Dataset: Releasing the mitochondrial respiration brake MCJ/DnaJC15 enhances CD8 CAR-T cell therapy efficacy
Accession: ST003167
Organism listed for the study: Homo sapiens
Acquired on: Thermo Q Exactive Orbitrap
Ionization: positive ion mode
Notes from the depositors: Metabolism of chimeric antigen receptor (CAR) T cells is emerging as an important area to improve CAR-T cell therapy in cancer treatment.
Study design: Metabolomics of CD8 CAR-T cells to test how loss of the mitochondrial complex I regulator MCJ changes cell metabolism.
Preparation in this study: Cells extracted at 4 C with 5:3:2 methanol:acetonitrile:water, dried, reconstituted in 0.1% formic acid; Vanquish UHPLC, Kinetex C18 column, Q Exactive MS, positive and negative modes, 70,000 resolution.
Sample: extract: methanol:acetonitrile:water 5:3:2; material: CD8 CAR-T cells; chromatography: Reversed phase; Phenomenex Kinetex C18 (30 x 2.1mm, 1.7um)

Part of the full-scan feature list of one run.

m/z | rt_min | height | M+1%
305.269 | 0.81 | 1.5e4 | -
558.403 | 0.81 | 1.2e4 | -
536.390 | 0.81 | 1.0e4 | -
135.079 | 0.81 | 9.9e3 | -
294.866 | 0.81 | 9.5e3 | -
175.098 | 0.81 | 9.2e3 | -
149.082 | 0.81 | 9.2e3 | -
617.512 | 0.81 | 8.8e3 | -
141.079 | 0.81 | 8.6e3 | -
134.071 | 0.81 | 8.1e3 | -
218.104 | 0.81 | 7.3e3 | -
121.063 | 0.81 | 7.3e3 | -
205.109 | 0.81 | 6.7e3 | -
200.093 | 0.81 | 6.1e3 | -
193.109 | 0.81 | 6.1e3 | -
210.128 | 0.81 | 5.5e3 | -
220.119 | 0.81 | 5.1e3 | -
122.071 | 0.82 | 6.2e4 | -
99.055 | 0.82 | 4.2e4 | -
197.103 | 0.82 | 3.6e4 | -
85.040 | 0.82 | 3.4e4 | -
138.066 | 0.82 | 2.4e4 | -
156.077 | 0.82 | 1.4e4 | -
117.066 | 0.82 | 1.3e4 | -
124.051 | 0.82 | 1.3e4 | -
120.056 | 0.82 | 1.1e4 | -
514.377 | 0.82 | 1.1e4 | -
176.106 | 0.82 | 9.8e3 | -
139.074 | 0.82 | 9.7e3 | -
733.553 | 0.82 | 9.5e3 | -
177.077 | 0.82 | 9.1e3 | -
150.066 | 0.82 | 8.7e3 | -
160.074 | 0.82 | 8.3e3 | -
164.082 | 0.82 | 6.3e3 | -
135.067 | 0.82 | 4.8e3 | -
556.442 | 0.83 | 4.2e4 | -
600.468 | 0.83 | 3.2e4 | -
644.495 | 0.83 | 2.9e4 | -
470.351 | 0.83 | 1.1e4 | -
492.364 | 0.83 | 8.9e3 | -
424.363 | 0.84 | 1.2e5 | -
468.390 | 0.84 | 1.0e5 | -
512.416 | 0.84 | 7.3e4 | -
380.337 | 0.84 | 6.7e4 | -
363.311 | 0.84 | 5.8e4 | -
429.319 | 0.84 | 2.9e4 | -
385.292 | 0.84 | 2.5e4 | -
408.368 | 0.84 | 2.0e4 | -
401.267 | 0.84 | 2.0e4 | -
804.530 | 0.84 | 1.8e4 | 105
760.507 | 0.84 | 1.7e4 | -
489.319 | 0.84 | 1.6e4 | -
782.520 | 0.84 | 1.6e4 | -
684.203 | 0.85 | 9.6e4 | 63
341.267 | 0.85 | 3.4e4 | -
658.510 | 0.85 | 2.1e4 | -
702.536 | 0.85 | 2.0e4 | -
746.564 | 0.85 | 1.5e4 | -
670.611 | 0.85 | 9.6e3 | -
228.232 | 0.85 | 8.6e3 | -
184.058 | 0.85 | 7.1e3 | -
643.527 | 0.85 | 6.0e3 | -
614.484 | 0.85 | 3.4e4 | -
394.352 | 0.86 | 2.1e5 | -
438.379 | 0.86 | 2.0e5 | 27
355.281 | 0.86 | 1.2e5 | -
482.405 | 0.86 | 1.2e5 | 27
377.326 | 0.86 | 8.8e4 | -
526.431 | 0.86 | 8.4e4 | 25
399.308 | 0.86 | 8.1e4 | -
371.256 | 0.86 | 7.1e4 | -
151.097 | 0.86 | 6.9e4 | -
443.334 | 0.86 | 6.4e4 | -
570.457 | 0.86 | 6.0e4 | -
350.326 | 0.86 | 5.7e4 | -
459.308 | 0.86 | 4.2e4 | -
311.255 | 0.86 | 2.8e4 | -
450.378 | 0.86 | 2.7e4 | -
333.300 | 0.86 | 2.5e4 | -
369.384 | 0.86 | 2.4e4 | -
496.420 | 0.89 | 3.3e4 | -
452.394 | 0.89 | 3.3e4 | -
540.446 | 0.89 | 2.0e4 | -
315.004 | 0.89 | 1.3e4 | -
161.019 | 0.89 | 9.7e3 | -
531.407 | 0.90 | 6.2e4 | -
553.389 | 0.90 | 5.8e4 | 30
569.363 | 0.90 | 4.6e4 | -
408.368 | 0.90 | 3.2e4 | -
522.436 | 0.90 | 3.1e4 | -
144.970 | 0.90 | 3.0e4 | -
162.998 | 0.90 | 1.6e4 | -
177.013 | 0.90 | 1.4e4 | -
165.139 | 0.90 | 1.3e4 | -
234.097 | 0.90 | 1.2e4 | -
385.178 | 0.90 | 1.1e4 | -
399.027 | 0.90 | 1.1e4 | -
234.146 | 0.90 | 1.0e4 | -
195.157 | 0.90 | 8.8e3 | -
282.279 | 0.90 | 8.5e3 | -
